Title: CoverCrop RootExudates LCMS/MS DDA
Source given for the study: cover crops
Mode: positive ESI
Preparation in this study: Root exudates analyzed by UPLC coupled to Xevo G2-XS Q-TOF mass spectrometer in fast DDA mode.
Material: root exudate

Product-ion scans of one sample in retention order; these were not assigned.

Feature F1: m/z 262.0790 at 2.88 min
#M/Z, intensity
91.055, 43
103.059, 38
105.067, 90
105.073, 298
106.070, 47
107.048, 120
107.056, 55
109.073, 42
116.033, 47
120.082, 60
121.085, 67
122.061, 62
122.074, 35
123.084, 37
130.052, 86
132.059, 33
133.065, 999
134.066, 79
134.096, 59
145.090, 101
147.079, 110
147.087, 85
160.113, 40
164.108, 35
166.051, 36
168.067, 57
173.119, 135
173.130, 34
174.129, 35
181.107, 38
200.036, 32
203.117, 39
204.103, 41
216.136, 41
219.155, 55
244.136, 67

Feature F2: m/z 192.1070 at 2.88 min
#M/Z, intensity
91.056, 113
92.052, 72
95.059, 61
106.061, 60
106.068, 49
107.086, 66
108.083, 97
118.068, 118
119.062, 52
120.078, 265
121.085, 70
121.091, 144
122.098, 95
131.077, 90
132.086, 52
134.098, 791
135.105, 999
144.079, 64
146.095, 176
146.105, 64
147.104, 204
148.073, 61
148.093, 51
148.111, 375
149.121, 201
159.096, 85
159.105, 157
160.105, 81
162.125, 117
162.139, 45
163.124, 48
165.072, 63
165.141, 50
174.094, 58
174.130, 104
177.116, 160

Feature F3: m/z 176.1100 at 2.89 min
#M/Z, intensity
79.060, 40
89.041, 123
91.053, 87
93.070, 43
94.058, 45
94.066, 47
95.063, 41
105.075, 64
106.067, 104
115.051, 42
118.067, 50
120.081, 66
121.093, 131
121.099, 50
131.071, 46
132.079, 147
132.089, 72
133.086, 108
133.093, 77
134.040, 51
134.097, 229
135.104, 407
136.079, 42
136.116, 39
142.062, 39
145.105, 41
146.098, 538
147.099, 96
148.112, 68
150.050, 47
159.100, 45
160.113, 999
161.082, 142
161.107, 91
161.120, 561
162.120, 54

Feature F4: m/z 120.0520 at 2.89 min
#M/Z, intensity
77.040, 999
79.051, 31
79.055, 64
91.051, 53
91.057, 250
93.066, 47
93.070, 56
94.063, 36
102.056, 34
103.055, 432
104.050, 38
104.057, 44
105.058, 77
106.066, 99
118.063, 73

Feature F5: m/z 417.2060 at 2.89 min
#M/Z, intensity
86.095, 385
96.063, 175
104.107, 335
114.061, 314
121.099, 155
129.101, 191
130.054, 268
144.064, 191
147.086, 227
160.068, 166
171.094, 162
177.099, 999
185.123, 177
187.111, 184
199.147, 188
202.083, 175
210.113, 152
215.109, 348
223.133, 168
223.143, 211
227.119, 197
229.124, 199
237.124, 160
243.073, 228
254.169, 162
268.138, 153
303.135, 190
316.192, 502
317.101, 155
317.127, 258
356.178, 153
372.215, 201
399.196, 177
399.227, 199
400.158, 184
417.202, 235

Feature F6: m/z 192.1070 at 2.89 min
#M/Z, intensity
91.055, 181
105.070, 134
106.068, 183
109.076, 111
115.055, 116
117.065, 127
118.072, 104
119.053, 104
120.082, 240
121.090, 539
122.095, 196
123.094, 111
130.068, 104
131.070, 179
133.082, 127
134.097, 999
135.100, 471
135.108, 658
136.115, 233
146.101, 298
147.103, 136
148.107, 218
148.115, 376
149.124, 109
158.096, 117
158.103, 111
159.100, 170
159.109, 93
160.105, 179
162.097, 168
162.120, 143
162.131, 491
162.140, 109
174.125, 150
176.106, 129
177.118, 301

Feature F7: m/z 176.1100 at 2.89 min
#M/Z, intensity
77.039, 60
89.036, 46
89.043, 57
91.054, 84
94.066, 43
105.072, 48
117.034, 44
119.074, 75
120.078, 53
120.090, 51
121.090, 125
131.072, 53
132.082, 107
133.053, 31
133.096, 67
134.037, 37
134.097, 239
135.105, 280
144.077, 34
145.093, 64
146.097, 325
146.108, 49
147.101, 41
148.077, 31
148.115, 51
160.081, 61
160.113, 999
161.089, 48
161.120, 524

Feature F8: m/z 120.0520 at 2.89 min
#M/Z, intensity
65.042, 207
66.037, 33
66.044, 48
77.040, 999
78.033, 43
78.045, 181
78.051, 55
79.036, 54
79.052, 43
80.059, 61
91.055, 648
92.048, 43
92.056, 107
93.049, 56
93.055, 191
93.060, 64
93.074, 163
94.062, 107
102.047, 67
103.055, 502
104.045, 67
104.055, 107
104.064, 83
106.057, 43
106.065, 44
118.063, 85
118.074, 39
120.051, 33

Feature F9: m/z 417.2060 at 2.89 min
#M/Z, intensity
86.097, 374
96.055, 110
104.107, 127
108.099, 113
112.082, 113
116.078, 196
123.083, 112
128.073, 136
129.109, 196
144.061, 113
160.071, 283
161.107, 247
165.086, 110
177.099, 999
189.098, 124
208.153, 113
210.084, 164
215.114, 152
215.125, 114
223.133, 264
225.117, 213
233.112, 120
256.158, 137
268.129, 157
271.099, 120
277.164, 252
284.129, 127
286.160, 129
298.174, 124
316.187, 234
357.209, 113
358.222, 124
399.203, 158
399.228, 137
400.215, 122
417.200, 307

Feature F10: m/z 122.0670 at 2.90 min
#M/Z, intensity
77.039, 393
77.045, 121
78.044, 33
79.056, 435
80.050, 58
81.071, 67
91.057, 33
92.055, 33
93.055, 38
93.075, 31
94.066, 47
106.064, 999
107.046, 41
107.055, 77
107.073, 469
107.080, 119
108.074, 40
120.081, 194

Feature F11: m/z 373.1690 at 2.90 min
#M/Z, intensity
84.082, 330
86.097, 527
109.067, 358
110.069, 204
112.109, 214
117.076, 216
118.049, 233
122.033, 192
123.081, 480
125.063, 369
128.035, 219
129.110, 252
135.084, 341
136.076, 221
139.076, 673
144.065, 266
145.063, 999
153.095, 238
162.133, 185
171.094, 199
177.096, 328
181.085, 226
185.098, 197
189.089, 182
190.140, 200
191.115, 185
199.181, 175
218.125, 219
229.129, 253
240.159, 205
262.146, 182
272.162, 240
312.174, 174
356.173, 294
356.196, 206
363.227, 197

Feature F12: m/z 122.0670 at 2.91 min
#M/Z, intensity
57.072, 39
65.039, 76
66.045, 42
67.045, 60
75.012, 83
77.038, 480
77.044, 175
78.041, 86
79.054, 728
80.048, 45
80.053, 66
81.056, 35
81.061, 47
81.070, 85
90.050, 45
91.057, 34
92.053, 38
94.066, 72
106.063, 999
106.070, 450
107.050, 63
107.075, 615
108.063, 145
120.079, 284
120.089, 40

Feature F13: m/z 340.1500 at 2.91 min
#M/Z, intensity
109.081, 359
114.056, 571
123.080, 354
123.088, 640
126.059, 519
137.067, 427
137.109, 431
139.082, 368
145.068, 519
146.067, 353
146.097, 396
147.084, 427
148.112, 601
151.087, 309
152.106, 390
154.052, 357
155.060, 453
163.118, 519
163.128, 374
178.124, 519
180.105, 489
196.096, 353
208.069, 440
219.109, 328
220.185, 357
224.047, 392
235.127, 322
247.160, 318
248.130, 658
251.160, 320
265.156, 404
281.153, 370
283.168, 507
322.159, 484
323.165, 999
323.203, 559

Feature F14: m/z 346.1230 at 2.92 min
#M/Z, intensity
68.048, 32
95.086, 39
101.059, 33
110.059, 33
110.068, 46
114.055, 999
115.061, 36
128.074, 180
174.077, 111
218.124, 42
300.145, 145

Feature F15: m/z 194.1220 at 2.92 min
#M/Z, intensity
79.056, 133
91.054, 91
93.053, 72
93.071, 86
95.022, 124
95.061, 742
95.068, 137
103.051, 66
106.065, 76
107.074, 68
108.081, 102
109.064, 88
109.075, 76
120.081, 274
121.090, 730
122.067, 63
122.091, 200
122.096, 109
123.108, 66
124.111, 89
133.079, 63
134.094, 254
134.105, 122
135.047, 64
135.100, 294
135.114, 196
136.105, 79
137.096, 89
138.090, 127
146.098, 370
148.110, 103
150.090, 63
160.112, 540
161.120, 507
176.142, 999
177.146, 210

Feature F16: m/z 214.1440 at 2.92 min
#M/Z, intensity
83.047, 42
83.086, 37
97.069, 63
106.064, 37
107.051, 33
109.064, 38
112.114, 190
114.064, 33
115.055, 150
120.083, 88
121.068, 39
121.093, 70
125.060, 54
125.072, 34
134.098, 39
137.101, 41
141.061, 41
142.063, 38
144.087, 34
146.064, 53
154.066, 47
157.086, 61
159.081, 64
168.062, 44
168.082, 38
169.078, 999
169.113, 47
170.093, 138
171.102, 49
171.110, 38
172.106, 33
173.117, 44
175.082, 51
197.084, 37
199.059, 37
199.081, 37

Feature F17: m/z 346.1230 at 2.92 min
#M/Z, intensity
68.050, 63
95.087, 46
97.064, 153
101.057, 40
101.063, 95
102.057, 42
109.061, 50
109.103, 59
110.060, 69
111.082, 38
112.075, 57
114.056, 999
115.075, 55
123.080, 47
128.070, 127
128.078, 42
130.049, 51
137.099, 41
144.074, 47
146.101, 50
155.103, 41
159.086, 58
174.077, 144
179.123, 38
187.096, 50
188.109, 55
208.052, 37
226.154, 48
227.122, 69
248.166, 38
259.110, 67
273.134, 38
300.140, 52
302.179, 65
328.126, 41
328.174, 69

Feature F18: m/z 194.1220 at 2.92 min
#M/Z, intensity
68.014, 69
91.054, 175
95.025, 191
95.061, 386
95.066, 166
103.054, 82
106.065, 187
107.074, 122
110.100, 69
117.074, 62
118.073, 62
119.089, 73
120.082, 284
121.090, 999
122.093, 101
124.109, 78
124.116, 102
133.062, 79
134.098, 337
135.105, 235
135.111, 73
136.073, 85
137.085, 66
138.093, 151
146.094, 172
147.103, 134
148.114, 150
150.096, 129
151.100, 127
160.109, 104
160.119, 367
161.117, 266
161.126, 173
162.133, 73
176.143, 921
177.144, 156

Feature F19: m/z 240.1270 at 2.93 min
#M/Z, intensity
79.056, 50
91.056, 53
93.071, 52
94.070, 80
95.059, 55
96.080, 64
98.076, 52
107.084, 192
108.082, 223
109.069, 49
109.079, 150
112.105, 49
112.113, 222
120.087, 101
121.104, 66
122.093, 96
122.099, 61
122.104, 57
123.078, 82
123.087, 109
123.097, 126
129.064, 48
133.106, 63
134.095, 54
136.113, 105
137.107, 62
137.115, 50
143.091, 69
155.077, 48
162.130, 57
166.122, 183
169.076, 999
178.130, 60
180.143, 50
195.153, 143
224.084, 51

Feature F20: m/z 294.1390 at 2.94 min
#M/Z, intensity
110.099, 247
112.112, 431
114.060, 276
120.080, 999
121.087, 422
122.094, 289
123.087, 239
123.095, 269
124.075, 263
134.058, 233
134.068, 260
134.096, 282
136.079, 791
137.111, 240
138.093, 263
150.075, 380
150.085, 297
160.111, 624
161.117, 264
166.085, 268
172.113, 316
174.143, 235
177.092, 245
200.109, 252
212.138, 347
216.138, 249
232.170, 266
234.153, 483
235.147, 656
237.133, 318
248.169, 504
249.162, 729
250.179, 228
258.149, 467
276.161, 655
277.194, 221

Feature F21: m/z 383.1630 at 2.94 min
#M/Z, intensity
97.067, 141
109.062, 395
109.068, 651
114.055, 169
116.083, 179
123.077, 204
123.084, 400
124.054, 142
130.051, 137
142.061, 436
144.065, 172
145.062, 139
147.075, 187
151.078, 184
162.100, 167
163.083, 226
167.074, 178
167.125, 134
177.106, 138
182.095, 134
189.093, 290
222.132, 187
223.115, 163
247.133, 206
264.135, 999
282.134, 227
282.147, 387
283.133, 265
283.150, 197
309.183, 165
313.211, 163
337.199, 175
365.184, 718
365.208, 137
366.198, 168
366.216, 148

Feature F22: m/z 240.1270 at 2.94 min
#M/Z, intensity
81.069, 36
91.055, 106
96.082, 100
105.071, 109
107.063, 46
108.064, 44
108.078, 103
108.085, 111
109.069, 41
109.079, 84
110.077, 48
112.110, 58
112.116, 72
122.097, 63
123.077, 70
123.087, 50
124.077, 44
127.092, 100
134.095, 40
136.112, 89
137.115, 44
140.081, 103
140.104, 50
147.080, 51
152.107, 38
161.084, 50
164.111, 44
165.096, 59
166.123, 215
169.077, 999
180.142, 61
194.124, 46
195.150, 155
196.106, 38
212.129, 60
223.141, 130

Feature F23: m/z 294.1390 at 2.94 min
#M/Z, intensity
109.073, 311
111.083, 252
115.080, 206
120.080, 999
121.086, 458
123.079, 288
123.099, 361
134.063, 340
135.082, 344
135.095, 205
136.073, 246
136.078, 730
148.083, 262
150.085, 228
159.123, 237
160.111, 684
161.102, 259
161.116, 203
162.124, 310
162.132, 267
163.127, 252
164.108, 364
167.101, 287
172.109, 235
174.094, 260
191.079, 232
202.141, 217
207.146, 244
218.121, 288
219.121, 203
232.169, 232
234.147, 232
235.144, 242
235.156, 445
248.167, 321
276.164, 495

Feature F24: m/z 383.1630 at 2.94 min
#M/Z, intensity
95.084, 172
104.111, 207
105.035, 325
109.067, 455
110.072, 201
112.109, 177
112.114, 175
123.081, 541
135.079, 172
142.065, 218
147.079, 648
147.090, 204
160.072, 258
165.093, 210
179.114, 221
179.162, 172
189.089, 334
204.116, 170
206.123, 263
215.070, 238
222.154, 243
236.089, 234
246.156, 181
248.148, 190
252.128, 194
264.134, 744
266.152, 225
282.135, 196
282.147, 999
282.182, 188
283.150, 326
310.171, 265
365.176, 400
365.194, 390
366.156, 176
366.189, 386

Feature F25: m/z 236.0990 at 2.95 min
#M/Z, intensity
79.055, 166
91.053, 113
107.087, 480
108.081, 146
108.096, 120
110.060, 127
120.079, 179
121.088, 293
121.094, 221
122.099, 167
134.097, 488
135.080, 238
135.089, 139
135.105, 587
136.077, 107
136.086, 190
136.112, 138
137.105, 109
145.086, 161
145.098, 110
146.093, 132
148.117, 107
150.096, 112
160.112, 336
162.096, 141
162.129, 260
175.100, 193
176.103, 136
176.114, 115
176.146, 847
178.124, 999
179.124, 110
190.121, 441
190.132, 137
218.152, 125
219.154, 172

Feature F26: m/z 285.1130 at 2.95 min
#M/Z, intensity
70.068, 56
84.082, 47
97.064, 34
97.069, 34
104.106, 62
106.069, 56
108.088, 34
109.075, 47
111.044, 57
111.078, 37
112.082, 45
123.087, 76
136.076, 58
137.086, 65
137.097, 37
140.111, 41
149.111, 36
156.139, 34
167.060, 170
172.114, 40
185.072, 36
185.096, 59
189.147, 35
193.136, 42
195.054, 76
219.147, 44
221.111, 46
222.153, 36
226.109, 43
239.117, 49
249.102, 202
249.155, 37
250.115, 70
267.114, 999
267.166, 39
268.116, 139

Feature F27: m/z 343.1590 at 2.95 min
#M/Z, intensity
95.086, 296
96.055, 287
96.084, 236
109.069, 257
110.072, 183
111.082, 190
114.061, 348
123.084, 999
128.037, 287
130.087, 220
131.131, 373
133.060, 216
133.103, 203
135.081, 227
136.075, 187
137.062, 206
139.093, 185
141.060, 201
145.061, 648
146.096, 594
151.081, 191
160.111, 220
182.090, 187
196.105, 209
199.134, 207
200.137, 183
201.109, 227
206.123, 324
215.136, 187
224.137, 403
242.152, 461
246.147, 276
297.208, 258
325.177, 378
326.159, 194
326.177, 190

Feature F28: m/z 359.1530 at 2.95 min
#M/Z, intensity
84.043, 296
86.098, 704
95.051, 296
102.063, 359
107.087, 535
109.065, 305
111.085, 269
112.073, 318
112.081, 389
112.111, 419
113.064, 498
123.085, 271
125.062, 442
125.098, 438
127.073, 329
128.084, 295
132.073, 306
135.080, 999
136.080, 377
138.059, 246
139.071, 309
144.060, 360
145.062, 329
145.071, 305
147.075, 256
153.092, 488
155.085, 306
167.067, 375
167.073, 258
175.120, 640
177.104, 347
185.080, 312
189.089, 590
212.112, 272
222.120, 259
222.159, 385

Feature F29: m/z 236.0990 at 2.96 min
#M/Z, intensity
77.039, 136
79.058, 264
91.055, 411
105.071, 208
105.078, 157
107.087, 767
108.081, 272
120.083, 243
121.089, 461
122.095, 267
132.078, 147
133.096, 144
134.094, 256
135.083, 170
135.106, 639
136.111, 133
145.088, 171
146.094, 211
146.102, 319
147.105, 295
148.113, 192
150.095, 178
160.112, 256
162.094, 201
162.128, 937
172.114, 200
174.130, 217
175.099, 215
176.145, 999
177.146, 140
178.121, 746
178.131, 372
190.122, 820
208.099, 153
218.154, 358
219.160, 146

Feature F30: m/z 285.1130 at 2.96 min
#M/Z, intensity
111.040, 31
111.077, 32
112.115, 43
123.085, 31
124.078, 42
125.059, 31
137.083, 96
150.094, 48
167.061, 185
167.072, 35
174.131, 31
195.058, 40
195.086, 34
239.124, 93
240.119, 35
249.105, 138
267.114, 999
267.165, 31
268.116, 181

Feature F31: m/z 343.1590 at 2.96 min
#M/Z, intensity
84.045, 171
96.068, 171
98.071, 194
108.059, 376
109.066, 166
111.080, 305
112.076, 228
114.056, 502
114.105, 207
115.061, 179
121.093, 229
123.080, 500
123.089, 302
124.078, 184
131.129, 297
135.082, 181
137.062, 193
137.101, 149
145.061, 999
146.097, 366
147.079, 148
151.074, 164
155.102, 166
196.134, 184
200.112, 148
201.098, 143
206.126, 228
224.137, 277
226.122, 224
242.107, 158
242.149, 230
242.165, 227
265.859, 172
268.103, 178
325.192, 155
326.189, 143

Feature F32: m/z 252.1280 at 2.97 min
#M/Z, intensity
94.075, 281
98.086, 216
106.071, 188
108.083, 371
109.077, 385
111.069, 190
121.011, 178
124.080, 284
124.088, 230
125.068, 211
134.097, 596
134.105, 249
135.078, 236
136.077, 876
137.074, 330
138.092, 324
148.112, 622
154.089, 233
156.080, 203
158.098, 193
159.102, 461
160.117, 417
161.120, 250
162.128, 212
164.104, 277
164.112, 179
176.105, 237
176.114, 401
177.115, 409
177.126, 256
192.135, 242
198.134, 540
206.157, 739
207.155, 205
216.140, 265
234.146, 999

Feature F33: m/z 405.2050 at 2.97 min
#M/Z, intensity
76.051, 111
96.056, 71
96.063, 104
109.101, 61
114.057, 150
118.048, 116
134.102, 95
140.065, 82
144.067, 96
144.084, 64
145.052, 79
147.076, 91
160.073, 79
160.081, 60
177.099, 501
189.085, 121
190.088, 65
193.129, 237
207.152, 63
208.135, 65
211.132, 112
217.138, 64
228.084, 61
229.193, 73
236.134, 70
259.123, 62
268.177, 81
286.180, 232
304.197, 143
369.214, 94
370.204, 71
387.200, 82
387.223, 999
387.239, 199
388.183, 75
388.262, 73

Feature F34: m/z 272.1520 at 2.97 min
#M/Z, intensity
74.058, 48
83.088, 78
85.032, 62
93.071, 110
96.080, 62
98.097, 84
110.057, 46
111.076, 77
112.112, 999
122.103, 56
123.082, 265
125.056, 49
125.067, 105
131.092, 58
135.107, 52
136.084, 95
137.098, 119
138.062, 47
139.084, 48
143.073, 50
145.031, 48
145.095, 51
147.091, 48
149.065, 71
158.100, 55
170.072, 49
170.127, 72
174.092, 65
184.079, 56
200.138, 50
208.098, 65
214.138, 63
226.110, 114
228.177, 88
254.161, 61
272.152, 92

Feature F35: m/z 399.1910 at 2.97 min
#M/Z, intensity
86.097, 349
100.115, 550
112.112, 618
113.067, 589
114.062, 615
117.072, 540
123.081, 496
125.060, 560
126.057, 398
127.040, 417
130.047, 383
131.084, 363
133.059, 541
134.063, 597
139.048, 354
139.081, 481
140.045, 344
143.089, 520
144.064, 329
145.067, 633
156.103, 344
163.106, 319
165.094, 422
171.084, 339
179.082, 491
184.071, 999
184.080, 410
187.116, 358
208.101, 378
223.136, 325
249.153, 363
258.148, 398
262.155, 491
298.169, 478
340.190, 488
382.204, 468

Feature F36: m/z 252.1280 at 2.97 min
#M/Z, intensity
93.058, 127
93.073, 165
97.070, 134
108.081, 140
109.098, 139
120.078, 172
121.089, 122
122.101, 173
123.083, 226
123.093, 162
124.112, 120
134.100, 300
136.075, 260
136.083, 203
138.090, 180
148.110, 165
148.120, 161
158.100, 332
159.105, 293
162.095, 135
172.117, 125
174.130, 144
174.139, 117
175.110, 189
176.107, 219
177.116, 341
190.132, 121
192.132, 251
206.141, 138
206.161, 571
207.160, 123
216.142, 185
234.149, 999
234.164, 153
235.138, 120
235.151, 232

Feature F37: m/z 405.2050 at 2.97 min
#M/Z, intensity
76.055, 104
96.057, 87
109.073, 66
114.066, 162
118.050, 119
118.059, 130
120.065, 161
120.078, 63
126.057, 102
135.078, 71
145.062, 68
147.079, 259
160.066, 87
160.074, 163
177.097, 329
182.113, 65
189.087, 136
193.127, 201
211.134, 160
212.131, 144
216.136, 61
230.113, 67
235.146, 71
243.153, 63
246.119, 60
270.187, 64
275.176, 78
286.172, 143
286.186, 68
304.191, 144
348.196, 82
361.041, 74
387.225, 999
388.194, 161
388.219, 80
405.203, 119

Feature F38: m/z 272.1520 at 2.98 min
#M/Z, intensity
70.065, 68
79.054, 62
83.081, 42
83.088, 65
84.084, 76
97.067, 48
102.058, 41
108.084, 59
112.112, 999
112.122, 180
113.120, 106
114.069, 39
119.080, 45
123.081, 115
125.060, 59
125.066, 70
134.098, 47
137.098, 81
139.072, 52
147.120, 43
150.095, 43
156.139, 45
158.078, 47
158.100, 59
158.118, 46
166.101, 39
172.116, 62
173.102, 51
197.111, 39
212.151, 45
214.090, 42
214.137, 77
217.097, 39
227.132, 43
231.121, 40
270.190, 50

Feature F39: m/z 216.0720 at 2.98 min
#M/Z, intensity
144.082, 60
145.096, 45
170.079, 71
172.080, 30
172.113, 121
173.084, 999
174.092, 346
175.099, 40
198.093, 101

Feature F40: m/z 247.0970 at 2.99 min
#M/Z, intensity
77.046, 49
84.045, 49
91.056, 71
93.070, 44
96.063, 45
108.082, 178
118.070, 62
120.078, 66
120.083, 72
121.088, 59
122.094, 104
132.082, 86
134.097, 48
134.105, 85
135.103, 100
136.075, 999
136.084, 446
137.083, 97
148.111, 86
153.072, 45
159.103, 56
161.090, 45
162.088, 47
166.050, 50
172.110, 133
174.130, 84
187.125, 101
188.110, 115
188.121, 67
189.104, 44
190.082, 44
202.124, 122
212.139, 78
215.116, 44
230.119, 46
233.127, 56
